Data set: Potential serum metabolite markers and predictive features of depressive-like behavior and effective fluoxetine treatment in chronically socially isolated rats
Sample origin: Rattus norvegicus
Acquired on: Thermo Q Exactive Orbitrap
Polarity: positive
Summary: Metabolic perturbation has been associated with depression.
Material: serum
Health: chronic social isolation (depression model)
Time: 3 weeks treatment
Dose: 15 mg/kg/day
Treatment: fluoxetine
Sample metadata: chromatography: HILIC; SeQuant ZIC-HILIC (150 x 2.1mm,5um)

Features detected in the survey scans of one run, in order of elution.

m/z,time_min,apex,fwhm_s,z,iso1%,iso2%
157.0056,13.89,6.1e4,119,-,-,-
152.9945,13.89,6.0e4,20,-,-,-
239.1482,13.89,5.5e4,179,-,-,-
157.0604,13.89,5.5e4,126,-,-,-
183.0095,13.89,5.2e4,40,-,-,-
198.0038,13.89,4.7e4,33,-,-,-
113.9633,13.89,4.6e4,13,-,-,-
180.0652,13.89,4.4e4,112,-,-,-
128.9505,13.89,3.8e4,192,-,-,-
121.0839,13.89,3.7e4,205,-,-,-
136.9998,13.89,2.3e4,67,-,-,-
221.1102,13.95,1.6e6,254,1,13,2
296.0649,13.95,1.3e6,17,1,7,7
221.0179,13.95,8.4e5,17,-,-,-
794.2953,13.95,8.1e5,10,-,-,-
84.0572,13.95,7.0e5,27,1,6,-
259.1070,13.95,6.7e5,17,-,-,-
124.9993,13.95,6.6e5,17,-,-,-
83.0575,13.95,5.5e5,13,-,-,-
64.5263,13.95,5.3e5,17,-,-,-
104.0704,13.95,4.3e5,406,-,-,-
146.0808,13.95,4.2e5,30,-,-,-
605.1807,13.95,4.0e5,17,-,-,-
348.0783,13.95,3.6e5,20,1,7,-
166.0860,13.95,3.1e5,172,-,-,-
553.1674,13.95,3.0e5,13,-,-,-
70.0651,13.95,2.7e5,50,-,-,-
166.0259,13.95,2.6e5,17,-,-,-
358.1121,13.95,2.4e5,13,-,-,-
140.0104,13.95,2.3e5,17,-,-,-
98.9841,13.95,1.7e5,17,-,-,-
317.1575,13.95,1.5e5,17,-,-,-
358.0339,13.95,1.4e5,17,-,-,-
131.0812,13.95,1.2e5,23,-,-,-
284.1056,13.95,1.0e5,17,-,-,-
443.5871,13.95,8.6e4,17,-,-,-
70.0216,13.95,8.0e4,17,-,-,-
117.0656,13.95,7.4e4,17,-,-,-
521.3414,13.95,6.0e4,26,-,-,-
595.1520,13.95,4.7e4,17,-,-,-
294.2266,13.95,4.6e4,159,-,-,-
226.1644,13.95,4.2e4,60,-,-,-
338.0497,13.95,3.9e4,23,-,-,-
238.0268,13.95,3.8e4,30,-,-,-
622.1701,13.95,3.8e4,17,-,-,-
71.0708,13.95,3.7e4,17,-,-,-
73.0840,13.95,3.7e4,165,-,-,-
174.1121,13.95,3.0e4,202,-,-,-
258.1319,14.00,1.9e5,17,-,-,-
442.6356,14.00,1.3e5,10,-,-,-
213.1594,14.00,8.4e4,17,-,-,-
328.3200,14.00,6.8e4,502,-,-,-
141.1019,14.00,6.5e4,23,-,-,-
101.0707,14.00,6.0e4,43,-,-,-
673.1680,14.00,5.1e4,13,-,-,-
77.0911,14.00,4.5e4,33,-,-,-
209.1378,14.00,4.3e4,185,-,-,-
380.0156,14.00,4.2e4,20,-,-,-
352.3199,14.00,4.1e4,320,-,-,-
221.0918,14.00,3.6e4,57,-,-,-
190.9789,14.00,3.5e4,26,-,-,-
137.0707,14.00,3.3e4,126,-,-,-
170.1171,14.00,2.9e4,142,-,-,-
196.0036,14.00,2.9e4,30,-,-,-
182.0089,14.00,2.9e4,126,-,-,-
165.0463,14.00,2.8e4,123,-,-,-
238.0794,14.00,2.4e4,26,-,-,-
75.0559,14.00,2.0e4,36,-,-,-
60.0558,14.06,2.8e5,23,-,-,-
663.3178,14.06,7.7e4,17,-,-,-
392.1044,14.06,6.4e4,20,-,-,-
154.0495,14.06,6.1e4,73,-,-,-
416.0653,14.06,3.3e4,23,-,-,-
71.0127,14.06,2.5e4,53,-,-,-
231.1698,14.11,4.9e5,20,-,-,-
173.1282,14.11,5.4e4,33,-,-,-
74.0963,14.17,1.5e6,20,-,-,-
160.0965,14.17,1.6e5,159,-,-,-
83.0547,14.17,7.3e4,56,-,-,-
147.1124,14.17,6.4e4,13,-,-,-
749.3602,14.17,5.2e4,20,-,-,-
125.0150,14.22,5.4e5,297,-,-,-
141.1131,14.22,4.1e5,33,-,-,-
76.0392,14.22,4.0e5,40,-,-,-
79.0289,14.22,2.8e5,66,-,-,-
713.8414,14.22,1.6e5,20,2,70,-
248.1386,14.22,1.4e5,13,-,-,-
135.0025,14.22,1.1e5,56,-,-,-
254.1493,14.22,6.8e4,13,-,-,-
226.9508,14.22,5.4e4,33,-,-,-
83.0399,14.22,5.2e4,79,-,-,-
80.9478,14.22,4.6e4,49,-,-,-
209.9456,14.22,3.6e4,112,-,-,-
270.9769,14.22,3.4e4,26,-,-,-
226.1544,14.22,3.1e4,23,-,-,-
107.9666,14.22,2.6e4,40,-,-,-
134.0597,14.22,2.4e4,13,-,-,-
216.9223,14.22,2.3e4,26,-,-,-
61.0398,14.28,1.1e6,287,-,-,-
74.0599,14.28,6.6e5,59,-,-,-
130.1588,14.28,5.0e5,36,-,-,-
161.1281,14.28,2.5e5,16,-,-,-
239.0690,14.28,2.0e5,13,-,-,-
124.0886,14.28,1.4e5,20,-,-,-
351.1574,14.28,5.2e4,20,-,-,-
146.1172,14.28,3.2e4,66,-,-,-
239.1381,14.28,2.5e4,20,-,-,-
545.3414,14.28,2.0e4,40,-,-,-
118.0902,14.28,2.0e4,33,-,-,-
167.0812,14.33,2.5e4,46,-,-,-
145.0968,14.33,2.3e4,36,-,-,-
229.1290,14.44,1.6e6,13,1,10,-
296.1266,14.44,1.5e5,10,-,-,-
251.1107,14.44,1.4e5,13,-,-,-
189.0729,14.44,4.9e4,106,-,-,-
760.5779,14.44,2.6e4,40,-,-,-
82.0651,14.44,2.4e4,36,-,-,-
133.1332,14.50,8.2e5,13,-,-,-
187.1437,14.50,7.5e5,13,1,11,-
72.0807,14.50,5.9e5,132,-,-,-
146.0809,14.50,4.4e5,76,-,-,-
170.0920,14.50,1.5e5,13,-,-,-
227.1747,14.50,1.1e5,13,-,-,-
142.1224,14.50,1.1e5,33,-,-,-
253.1994,14.50,1.1e5,13,-,-,-
83.0518,14.50,8.4e4,26,-,-,-
209.1264,14.50,5.5e4,23,-,-,-
163.0305,14.50,5.4e4,169,-,-,-
189.0461,14.50,4.7e4,155,-,-,-
136.0479,14.50,4.2e4,46,-,-,-
684.2529,14.50,3.3e4,16,-,-,-
254.0934,14.50,2.9e4,116,-,-,-
406.3281,14.50,2.8e4,36,-,-,-
151.0297,14.50,2.6e4,43,-,-,-
92.0367,14.50,2.6e4,89,-,-,-
128.0815,14.50,2.4e4,102,-,-,-
159.0913,14.50,2.3e4,49,-,-,-
170.0808,14.50,2.2e4,66,-,-,-
144.9818,14.55,9.0e5,56,-,-,-
60.0559,14.55,3.8e5,26,-,-,-
132.0805,14.55,2.7e4,86,-,-,-
342.3353,14.55,2.4e4,102,-,-,-
787.6004,14.55,2.0e4,73,-,-,-
180.1016,14.61,2.1e4,109,-,-,-
112.0867,14.61,2.0e4,43,-,-,-
162.0757,14.66,2.9e5,16,1,9,-
225.1316,14.66,2.9e5,13,-,-,-
206.0769,14.66,1.5e5,73,-,-,-
204.1470,14.66,1.3e5,23,-,-,-
123.0913,14.66,2.7e4,92,-,-,-
783.5684,14.66,2.3e4,109,-,-,-
222.1484,14.66,2.1e4,40,-,-,-
144.9819,14.72,7.2e5,16,-,-,-
180.0862,14.72,6.2e5,16,-,-,-
141.1132,14.72,3.8e5,40,-,-,-
70.0651,14.72,2.2e5,20,-,-,-
199.1185,14.72,1.9e5,10,-,-,-
202.0682,14.72,8.8e4,13,-,-,-
393.2965,14.72,6.6e4,102,-,-,-
203.1578,14.72,6.1e4,23,-,-,-
124.0237,14.72,5.4e4,73,-,-,-
717.3504,14.72,4.4e4,13,-,-,-
177.9957,14.72,3.8e4,63,-,-,-
168.0651,14.72,3.5e4,112,-,-,-
240.1006,14.72,3.3e4,69,-,-,-
211.0672,14.72,3.2e4,69,-,-,-
413.2647,14.72,3.2e4,59,-,-,-
94.5453,14.72,3.1e4,33,-,-,-
299.1819,14.72,2.9e4,132,-,-,-
256.1748,14.72,2.6e4,109,-,-,-
203.1626,14.72,2.5e4,20,-,-,-
248.9826,14.72,2.4e4,79,-,-,-
94.5461,14.72,2.3e4,63,-,-,-
162.0909,14.72,2.0e4,46,-,-,-
165.0506,14.77,1.3e6,69,1,4,13
198.1233,14.77,1.3e6,13,-,-,-
220.1052,14.77,7.8e5,13,-,-,-
123.0401,14.77,7.6e5,66,1,10,13
84.0806,14.77,7.4e5,63,-,-,-
164.0665,14.77,5.5e5,66,1,5,15
154.1335,14.77,3.4e5,13,-,-,-
255.1331,14.77,2.5e5,39,1,16,-
110.0080,14.77,1.6e5,63,-,-,-
166.0511,14.77,1.5e5,63,-,-,-
170.0407,14.77,1.1e5,76,-,-,-
169.0454,14.77,8.6e4,69,-,-,-
114.5582,14.77,7.8e4,50,-,-,-
212.1389,14.77,6.5e4,10,-,-,-
265.0147,14.77,5.7e4,53,-,-,-
133.0630,14.77,2.9e4,49,-,-,-
178.0859,14.77,2.9e4,185,-,-,-
130.1224,14.77,2.2e4,23,-,-,-
192.0614,14.83,8.9e5,66,1,5,15
60.0446,14.83,2.5e5,36,-,-,-
260.1597,14.83,2.3e5,16,-,-,-
266.1856,14.83,1.2e5,16,-,-,-
141.0505,14.83,6.1e4,69,-,-,-
83.0803,14.83,5.1e4,26,-,-,-
151.0295,14.83,3.3e4,33,-,-,-
151.0413,14.83,3.0e4,50,-,-,-
100.0789,14.83,2.3e4,53,-,-,-
83.0744,14.83,2.3e4,46,-,-,-
202.1222,14.83,2.1e4,96,-,-,-
238.0818,14.83,2.1e4,26,-,-,-
204.1531,14.88,9.4e5,26,-,-,-
158.1285,14.88,1.3e5,23,-,-,-
229.0790,14.88,9.8e4,16,-,-,-
193.0620,14.88,9.1e4,59,-,-,-
203.1598,14.88,8.0e4,23,-,-,-
211.0559,14.88,3.8e4,83,-,-,-
111.0090,14.88,2.8e4,39,-,-,-
77.0700,14.88,2.5e4,205,-,-,-
208.0746,14.88,2.3e4,63,-,-,-
75.0555,14.88,2.2e4,99,-,-,-
296.9645,14.88,2.2e4,46,-,-,-
884.7054,14.94,1.1e5,13,-,-,-
884.4549,14.94,8.2e4,13,2,79,-
257.3025,14.99,2.1e4,40,-,-,-
76.0392,15.05,3.1e5,50,-,-,-
94.0449,15.05,2.2e5,63,-,-,-
70.0651,15.05,2.1e5,23,-,-,-
217.1541,15.05,1.1e5,13,-,-,-
89.0705,15.05,5.6e4,152,-,-,-
82.0651,15.05,2.8e4,66,-,-,-
151.0302,15.05,2.7e4,83,-,-,-
152.0322,15.05,2.6e4,63,-,-,-
74.0963,15.10,1.8e6,79,-,-,-
74.0599,15.10,6.1e5,26,-,-,-
197.1029,15.10,5.3e5,17,-,-,-
130.1588,15.10,5.1e5,33,-,-,-
82.0480,15.10,2.8e5,66,-,-,-
79.0290,15.10,2.7e5,50,-,-,-
152.0383,15.10,2.0e5,63,-,-,-
219.0847,15.10,1.5e5,13,-,-,-
211.1185,15.10,1.3e5,13,-,-,-
110.0598,15.10,9.1e4,162,-,-,-
110.0711,15.10,8.9e4,17,-,-,-
206.1137,15.10,7.9e4,13,-,-,-
165.0671,15.10,6.1e4,73,-,-,-
95.0437,15.10,3.7e4,26,-,-,-
124.0435,15.10,3.1e4,63,-,-,-
184.0564,15.10,3.1e4,63,-,-,-
228.0968,15.10,2.9e4,36,-,-,-
100.0721,15.10,2.4e4,63,-,-,-
276.1546,15.16,2.9e5,13,-,-,-
180.0862,15.16,1.8e5,17,-,-,-
288.2022,15.16,9.9e4,23,-,-,-
82.0133,15.16,2.8e4,69,-,-,-
167.0812,15.16,2.4e4,40,-,-,-
112.0057,15.16,2.3e4,53,-,-,-
225.1228,15.21,4.3e5,20,1,11,-
240.1699,15.21,5.2e4,13,-,-,-
223.0742,15.27,2.5e5,13,-,-,-
219.1335,15.27,2.4e5,17,-,-,-
317.1810,15.27,1.3e5,20,-,-,-
288.1182,15.27,5.9e4,13,-,-,-
222.0217,15.27,2.9e4,73,-,-,-
178.9904,15.27,2.6e4,50,-,-,-
241.0304,15.32,1.1e6,13,1,5,-
143.1176,15.32,7.0e5,17,-,-,-
144.9818,15.32,6.4e5,13,1,5,-
249.0446,15.32,5.9e5,13,-,-,-
245.0375,15.32,4.6e5,13,-,-,-
216.1450,15.32,3.2e5,13,-,-,-
279.6854,15.32,1.6e5,13,2,33,-
124.0886,15.32,1.5e5,63,-,-,-
239.1383,15.32,1.4e5,13,-,-,-
108.5762,15.32,1.3e5,13,-,-,-
368.4239,15.32,2.2e4,73,-,-,-
130.0860,15.38,8.7e5,23,-,-,-
84.0806,15.38,8.1e5,53,-,-,-
196.1531,15.38,6.1e5,13,-,-,-
141.1132,15.38,3.5e5,23,-,-,-
210.1208,15.38,2.9e5,13,-,-,-
285.1185,15.38,2.1e5,17,-,-,-
203.1387,15.38,1.5e5,13,-,-,-
195.0050,15.38,2.7e4,93,-,-,-
132.0029,15.38,2.5e4,20,-,-,-
171.1125,15.38,2.5e4,23,-,-,-
183.0612,15.38,2.3e4,63,-,-,-
151.0612,15.38,2.3e4,40,-,-,-
293.0083,15.38,2.2e4,46,-,-,-
105.0738,15.38,2.2e4,125,-,-,-
168.0764,15.43,2.7e5,23,-,-,-
223.9879,15.43,1.1e5,106,-,-,-
83.0684,15.43,9.1e4,13,-,-,-
244.1286,15.43,8.3e4,10,-,-,-
260.1963,15.43,8.0e4,17,-,-,-
250.1770,15.43,5.3e4,116,-,-,-
83.0804,15.43,3.8e4,70,-,-,-
210.0570,15.43,3.0e4,66,-,-,-
520.5071,15.43,2.5e4,139,-,-,-
238.0818,15.43,2.3e4,40,-,-,-
139.0975,15.43,2.0e4,30,-,-,-
83.0756,15.43,2.0e4,17,-,-,-
259.1393,15.49,2.6e5,13,-,-,-
215.1133,15.49,1.3e5,13,-,-,-
232.1649,15.49,4.3e4,13,-,-,-
112.0867,15.49,2.0e4,33,-,-,-
288.2022,15.54,1.9e5,16,-,-,-
202.1546,15.54,5.5e4,20,-,-,-
144.9819,15.60,7.8e5,37,-,-,-
246.1442,15.60,2.6e5,20,1,7,-
286.1752,15.60,1.6e5,30,1,16,-
167.9982,15.60,4.8e4,17,-,-,-
354.9308,15.60,3.4e4,96,-,-,-
201.9905,15.60,3.2e4,172,-,-,-
195.9930,15.60,2.8e4,60,-,-,-
103.9551,15.60,2.8e4,40,-,-,-
152.9946,15.60,2.5e4,70,-,-,-
113.9633,15.60,2.2e4,99,-,-,-
196.0035,15.60,2.1e4,37,-,-,-
196.1804,15.65,4.8e4,17,-,-,-
304.1606,15.71,4.8e5,17,-,-,-
196.1256,15.71,2.8e4,109,-,-,-
88.0755,15.77,1.0e6,248,-,-,-
141.1131,15.77,3.3e5,13,-,-,-
70.0651,15.77,2.4e5,60,-,-,-
210.1207,15.77,2.4e5,13,-,-,-
170.1282,15.77,1.1e5,17,-,-,-
196.1051,15.77,6.6e4,10,-,-,-
171.1124,15.77,5.6e4,17,-,-,-
153.1018,15.77,5.4e4,17,-,-,-
172.1076,15.77,3.8e4,20,-,-,-
203.1385,15.82,1.5e6,13,-,-,-
205.1541,15.82,1.7e5,13,-,-,-
225.1205,15.82,9.2e4,13,-,-,-
228.1953,15.82,8.4e4,195,-,-,-
164.9201,15.82,6.5e4,17,-,-,-
140.1066,15.82,5.2e4,20,-,-,-
307.1602,15.82,4.9e4,23,-,-,-
182.0088,15.82,2.1e4,83,-,-,-
204.1337,15.88,4.7e5,13,-,-,-
171.0895,15.88,2.6e5,17,-,-,-
205.1177,15.88,2.0e5,13,-,-,-
299.1338,15.88,1.0e5,23,-,-,-
147.1124,15.88,8.2e4,17,-,-,-
272.1596,15.88,4.9e4,13,-,-,-
125.0837,15.88,4.6e4,13,-,-,-
232.1285,15.88,4.2e4,13,-,-,-
96.0572,15.88,3.3e4,17,-,-,-
125.9857,15.88,2.7e4,73,-,-,-
100.0789,15.88,2.6e4,23,-,-,-
118.1224,15.88,2.4e4,50,-,-,-
132.0804,15.88,2.0e4,17,-,-,-
192.0738,15.93,1.2e6,17,1,7,-
276.1544,15.93,8.9e5,13,1,13,-
119.1176,15.93,4.1e5,13,-,-,-
109.0758,15.93,2.6e5,20,-,-,-
76.0392,15.93,2.5e5,43,-,-,-
214.0556,15.93,1.8e5,17,-,-,-
144.1128,15.93,1.6e5,13,-,-,-
170.0846,15.93,1.5e5,13,-,-,-
126.1023,15.93,1.3e5,17,-,-,-
298.1363,15.93,1.2e5,13,-,-,-
211.1160,15.93,1.0e5,20,-,-,-
190.1312,15.93,6.6e4,23,-,-,-
270.0161,15.93,3.6e4,23,-,-,-
238.0667,15.93,3.3e4,20,-,-,-
83.0723,15.93,2.2e4,40,-,-,-
74.0963,15.99,1.8e6,30,-,-,-
130.1587,15.99,5.6e5,49,-,-,-
208.1802,15.99,1.8e5,13,-,-,-
227.0834,15.99,5.7e4,241,-,-,-
178.0706,15.99,5.1e4,99,-,-,-
239.0964,15.99,4.4e4,46,-,-,-
123.0804,15.99,3.0e4,139,-,-,-
121.0645,15.99,2.8e4,149,-,-,-
93.0441,16.04,2.8e5,13,-,-,-
137.1008,16.04,6.9e4,162,-,-,-
215.1248,16.04,3.6e4,33,-,-,-
84.0572,16.10,5.8e5,69,-,-,-
200.0401,16.10,4.2e5,23,-,-,-
141.1131,16.10,3.5e5,46,-,-,-
333.1269,16.10,2.8e5,16,-,-,-
256.0007,16.10,1.7e5,16,-,-,-
224.0512,16.10,1.6e5,16,-,-,-
156.0638,16.10,1.3e5,17,-,-,-
342.1381,16.10,8.8e4,13,-,-,-
333.1144,16.10,8.7e4,13,-,-,-
157.0968,16.10,8.3e4,23,-,-,-
159.1125,16.10,7.5e4,16,-,-,-
83.0802,16.10,5.9e4,59,-,-,-
257.3025,16.10,3.7e4,43,-,-,-
149.0707,16.10,3.2e4,40,-,-,-
71.0127,16.10,2.6e4,99,-,-,-
134.0598,16.10,2.0e4,20,-,-,-
164.0842,16.15,1.3e6,13,-,-,-
311.1451,16.15,6.3e5,13,-,-,-
111.0550,16.15,5.9e5,16,1,5,-
164.0905,16.15,5.5e5,13,-,-,-
111.0681,16.15,4.8e5,13,-,-,-
187.0694,16.15,4.6e5,20,-,-,-
117.0755,16.15,4.0e5,13,-,-,-
112.0866,16.15,3.8e5,13,-,-,-
82.0519,16.15,3.6e5,13,-,-,-
218.1493,16.15,2.3e5,16,-,-,-
138.0659,16.15,2.2e5,13,-,-,-
117.0818,16.15,2.0e5,13,-,-,-
139.0499,16.15,1.6e5,13,-,-,-
